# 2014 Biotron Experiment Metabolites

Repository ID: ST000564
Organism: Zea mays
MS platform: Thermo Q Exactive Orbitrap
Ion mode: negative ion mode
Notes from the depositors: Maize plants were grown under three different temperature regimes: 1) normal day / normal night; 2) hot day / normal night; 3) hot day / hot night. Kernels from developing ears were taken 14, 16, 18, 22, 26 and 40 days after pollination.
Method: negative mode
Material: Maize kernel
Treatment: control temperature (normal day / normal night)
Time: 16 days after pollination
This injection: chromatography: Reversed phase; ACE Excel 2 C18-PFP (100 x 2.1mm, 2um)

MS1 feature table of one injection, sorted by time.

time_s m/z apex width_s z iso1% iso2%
86 238.8786 2.3e4 6 - - -
86 802.2144 2.3e4 9 - - -
87 203.0174 3.4e4 16 - - -
87 171.0295 3.2e4 10 - - -
87 216.0510 2.8e4 5 - - -
87 174.9341 2.7e4 5 - - -
87 150.0392 2.6e4 11 - - -
88 630.1105 7.0e4 12 - - -
88 484.0632 6.2e4 10 - - -
88 358.9586 3.4e4 12 - - -
88 780.2312 2.5e4 9 - - -
88 128.9595 1.1e5 38 - - -
88 159.0106 5.8e4 16 - - -
88 293.9744 3.7e4 8 - - -
88 506.0433 3.5e4 5 - - -
88 214.0336 3.3e4 14 - - -
88 504.0889 3.0e4 10 - - -
88 124.0402 3.0e4 18 - - -
88 196.8849 2.6e4 4 - - -
89 462.0783 1.3e5 9 1 18 -
89 414.0068 3.2e4 7 - - -
89 264.9657 3.0e4 9 - - -
90 122.0250 1.0e5 19 - - -
90 345.9877 3.1e4 7 - - -
90 478.0441 2.5e4 9 - - -
90 305.0127 4.2e4 16 - - -
90 670.1744 4.0e4 16 - - -
90 301.9818 3.4e4 7 - - -
90 123.0200 3.3e4 36 - - -
91 216.0312 2.6e5 11 - - -
91 278.0025 5.5e4 9 - - -
91 284.0181 5.3e4 11 - - -
91 115.0145 5.0e4 33 - - -
91 134.9940 2.5e4 4 - - -
91 168.0294 2.4e4 16 - - -
92 226.9968 6.1e4 18 - - -
92 165.0223 4.0e4 15 - - -
92 142.9750 3.5e4 31 - - -
92 652.0926 2.9e4 12 - - -
92 195.0329 2.3e4 9 - - -
